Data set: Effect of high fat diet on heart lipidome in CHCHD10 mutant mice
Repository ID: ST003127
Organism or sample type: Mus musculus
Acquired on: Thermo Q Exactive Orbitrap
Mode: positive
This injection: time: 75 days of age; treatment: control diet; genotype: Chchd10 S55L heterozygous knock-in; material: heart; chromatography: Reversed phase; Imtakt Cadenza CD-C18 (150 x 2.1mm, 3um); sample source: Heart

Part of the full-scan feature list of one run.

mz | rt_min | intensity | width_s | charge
1165.7633 | 20.79 | 6.7e5 | 10 | 1
871.6174 | 20.79 | 6.5e5 | 9 | -
647.6293 | 20.79 | 2.8e5 | 13 | -
604.5770 | 20.81 | 4.5e6 | 9 | -
839.6960 | 20.81 | 2.3e6 | 10 | 1
345.3264 | 20.81 | 7.5e5 | 6 | -
823.1600 | 20.81 | 6.5e5 | 13 | -
752.5942 | 20.81 | 6.4e5 | 13 | 1
1182.7928 | 20.81 | 5.3e5 | 8 | -
588.5573 | 20.83 | 3.5e6 | 8 | 1
846.6217 | 20.83 | 2.2e6 | 13 | 1
569.5398 | 20.83 | 1.7e6 | 9 | -
668.5604 | 20.83 | 1.6e6 | 7 | 1
612.5460 | 20.83 | 1.5e6 | 14 | 1
706.5735 | 20.83 | 9.5e5 | 9 | 1
648.5538 | 20.83 | 8.4e5 | 7 | -
806.6407 | 20.83 | 5.3e5 | 7 | -
886.5857 | 20.83 | 4.7e5 | 11 | 1
845.7197 | 20.83 | 4.2e5 | 7 | -
648.5038 | 20.83 | 3.8e5 | 6 | -
732.5861 | 20.85 | 5.1e6 | 16 | 1
787.7281 | 20.85 | 4.2e6 | 9 | 1
824.6143 | 20.85 | 2.4e6 | 11 | -
810.1503 | 20.85 | 1.1e6 | 9 | -
1198.0872 | 20.85 | 7.8e5 | 9 | -
918.7577 | 20.85 | 6.4e5 | 5 | -
897.6346 | 20.85 | 4.5e5 | 17 | -
626.5125 | 20.87 | 4.4e6 | 13 | 1
783.6091 | 20.87 | 2.1e6 | 12 | -
733.6289 | 20.87 | 1.2e6 | 7 | -
609.5322 | 20.87 | 1.1e6 | 12 | -
598.5406 | 20.87 | 9.5e5 | 8 | 1
877.6387 | 20.87 | 9.2e5 | 12 | 1
684.5766 | 20.87 | 3.3e5 | 27 | -
732.6249 | 20.89 | 1.4e6 | 9 | -
996.7328 | 20.89 | 8.2e5 | 9 | 1
647.5008 | 20.89 | 3.6e5 | 13 | -
1183.7950 | 20.89 | 3.4e5 | 21 | -
633.6157 | 20.89 | 3.3e5 | 12 | -
712.6112 | 20.89 | 2.8e5 | 7 | -
762.6367 | 20.91 | 1.2e6 | 11 | 1
890.6582 | 20.91 | 6.4e5 | 14 | 1
755.5762 | 20.91 | 5.5e5 | 19 | -
823.6583 | 20.91 | 4.6e5 | 13 | -
921.6448 | 20.91 | 4.2e5 | 9 | -
880.6151 | 20.91 | 3.5e5 | 8 | -
634.5405 | 20.91 | 3.5e5 | 20 | -
644.5948 | 20.91 | 2.7e5 | 7 | -
894.6269 | 20.93 | 1.6e6 | 12 | 1
784.6148 | 20.93 | 6.1e5 | 11 | -
1187.7467 | 20.93 | 3.8e5 | 5 | -
821.6481 | 20.93 | 3.4e5 | 19 | -
590.5471 | 20.93 | 3.2e5 | 11 | -
568.5658 | 20.95 | 1.4e6 | 9 | 1
795.6342 | 20.95 | 2.7e5 | 14 | -
996.3092 | 20.97 | 3.5e5 | 12 | 1
1173.7688 | 20.97 | 3.1e5 | 18 | 1
800.5528 | 20.97 | 3.0e5 | 11 | -
712.5853 | 20.99 | 2.3e6 | 8 | 1
615.4952 | 20.99 | 1.2e6 | 22 | 1
717.5414 | 20.99 | 8.4e5 | 8 | 1
832.6202 | 20.99 | 3.8e5 | 7 | -
738.6235 | 20.99 | 2.9e5 | 8 | 1
644.5605 | 21.01 | 5.1e6 | 9 | 1
649.5159 | 21.01 | 3.8e6 | 9 | 1
707.5003 | 21.01 | 3.1e6 | 8 | 1
653.5496 | 21.01 | 2.0e6 | 9 | 1
670.5762 | 21.01 | 2.0e6 | 8 | 1
675.5319 | 21.01 | 1.4e6 | 8 | 1
665.4898 | 21.01 | 1.2e6 | 9 | 1
609.5229 | 21.01 | 1.0e6 | 6 | -
341.3045 | 21.01 | 9.9e5 | 8 | 1
657.4847 | 21.01 | 7.9e5 | 18 | -
771.6366 | 21.01 | 6.4e5 | 9 | 1
902.6991 | 21.01 | 4.7e5 | 8 | 1
631.4689 | 21.01 | 4.2e5 | 15 | -
311.2365 | 21.01 | 4.1e5 | 9 | -
918.6939 | 21.01 | 4.0e5 | 13 | 1
742.6176 | 21.01 | 4.0e5 | 16 | 1
733.5176 | 21.01 | 3.2e5 | 7 | 1
733.5574 | 21.01 | 3.0e5 | 6 | -
635.5406 | 21.01 | 2.9e5 | 9 | -
389.3044 | 21.01 | 2.8e5 | 7 | -
850.6309 | 21.03 | 1.3e6 | 11 | -
669.5414 | 21.03 | 8.7e5 | 9 | 1
829.6514 | 21.03 | 6.8e5 | 14 | -
822.5985 | 21.03 | 6.2e5 | 14 | 1
1050.7709 | 21.03 | 3.2e5 | 11 | 1
796.6633 | 21.03 | 3.1e5 | 13 | 1
790.5315 | 21.03 | 2.7e5 | 11 | -
663.5744 | 21.05 | 5.5e6 | 11 | 1
667.5263 | 21.05 | 5.4e6 | 11 | 1
602.5473 | 21.05 | 3.8e6 | 9 | 1
806.6044 | 21.05 | 3.0e6 | 9 | 1
834.5985 | 21.05 | 2.9e6 | 5 | 1
800.6160 | 21.05 | 2.6e6 | 12 | 1
813.6193 | 21.05 | 1.6e6 | 7 | -
909.7068 | 21.05 | 1.2e6 | 12 | 1
671.5565 | 21.05 | 9.6e5 | 11 | 1
629.5114 | 21.05 | 9.5e5 | 16 | -
